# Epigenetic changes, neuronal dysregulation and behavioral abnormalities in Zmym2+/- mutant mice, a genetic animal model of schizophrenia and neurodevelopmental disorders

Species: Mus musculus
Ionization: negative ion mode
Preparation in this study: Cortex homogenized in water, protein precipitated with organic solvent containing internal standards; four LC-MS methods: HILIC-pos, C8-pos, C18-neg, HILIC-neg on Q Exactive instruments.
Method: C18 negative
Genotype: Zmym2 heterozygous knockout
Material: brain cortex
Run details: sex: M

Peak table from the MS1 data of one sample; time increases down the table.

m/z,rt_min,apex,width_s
602.028,0.79,1.0e6,2
677.967,0.79,8.7e5,1
354.026,0.79,8.1e5,4
499.036,0.79,8.0e5,2
492.931,0.79,8.0e5,3
294.028,0.79,7.8e5,3
423.058,0.79,7.7e5,1
321.064,0.79,6.8e5,3
480.077,0.79,6.5e5,3
593.122,0.79,5.5e5,2
173.734,0.79,3.9e5,2
579.072,0.80,2.4e6,2
226.986,0.80,2.1e6,3
210.991,0.80,2.0e6,7
662.156,0.80,2.0e6,3
273.038,0.80,2.0e6,3
275.022,0.80,1.8e6,1
362.050,0.80,1.8e6,3
294.927,0.80,1.3e6,2
609.869,0.80,1.3e6,2
388.065,0.80,1.2e6,2
393.043,0.80,1.1e6,3
162.970,0.80,1.1e6,2
666.104,0.80,1.0e6,1
779.081,0.80,9.9e5,2
94.981,0.80,9.6e5,3
748.906,0.80,8.6e5,2
484.985,0.80,8.1e5,2
605.863,0.80,7.4e5,2
271.057,0.80,6.4e5,3
248.973,0.80,5.4e5,6
394.955,0.80,4.8e5,3
161.009,0.80,3.5e5,4
188.056,0.80,2.6e6,3
152.986,0.80,2.4e6,3
424.965,0.80,2.2e6,2
650.928,0.80,2.0e6,2
801.818,0.80,1.3e6,2
222.955,0.80,1.2e6,3
205.035,0.80,1.2e6,4
178.884,0.80,1.2e6,5
604.069,0.80,1.2e6,4
715.005,0.80,1.1e6,2
240.051,0.80,9.8e5,2
166.965,0.80,9.6e5,3
134.976,0.80,8.9e5,7
261.037,0.80,8.2e5,3
597.012,0.80,6.6e5,2
168.981,0.80,6.1e5,2
124.971,0.80,5.2e5,1
613.891,0.80,5.0e5,2
296.982,0.80,4.5e5,1
518.067,0.80,3.8e5,2
121.029,0.80,3.4e5,8
226.012,0.80,2.6e6,2
138.970,0.80,2.5e6,3
172.991,0.80,2.3e6,5
241.011,0.80,2.3e6,3
417.020,0.80,2.2e6,3
242.981,0.80,1.8e6,3
112.040,0.80,1.7e6,3
80.963,0.80,1.4e6,2
382.100,0.80,1.4e6,3
178.940,0.80,1.3e6,2
672.910,0.80,1.3e6,3
91.028,0.80,1.1e6,2
431.035,0.80,1.0e6,2
684.829,0.80,9.3e5,2
231.016,0.80,8.5e5,2
164.986,0.80,7.3e5,2
608.835,0.80,5.6e5,2
232.902,0.80,5.5e5,3
174.349,0.80,4.8e5,4
75.329,0.80,3.5e5,2
236.971,0.81,2.6e6,3
447.817,0.81,2.1e6,2
307.007,0.81,2.0e6,2
586.853,0.81,2.0e6,2
459.030,0.81,1.9e6,2
220.976,0.81,1.9e6,7
231.027,0.81,1.8e6,2
364.944,0.81,1.7e6,3
533.101,0.81,1.7e6,3
435.073,0.81,1.4e6,2
178.965,0.81,1.4e6,7
250.950,0.81,1.3e6,2
212.971,0.81,1.3e6,2
330.879,0.81,1.1e6,3
188.986,0.81,9.7e5,4
522.941,0.81,9.4e5,2
688.877,0.81,9.4e5,3
268.960,0.81,9.4e5,2
223.001,0.81,9.0e5,3
445.016,0.81,8.6e5,3
580.091,0.81,8.3e5,2
198.991,0.81,8.2e5,4
786.855,0.81,8.1e5,2
286.971,0.81,7.9e5,3
252.966,0.81,7.8e5,2
703.840,0.81,7.6e5,2
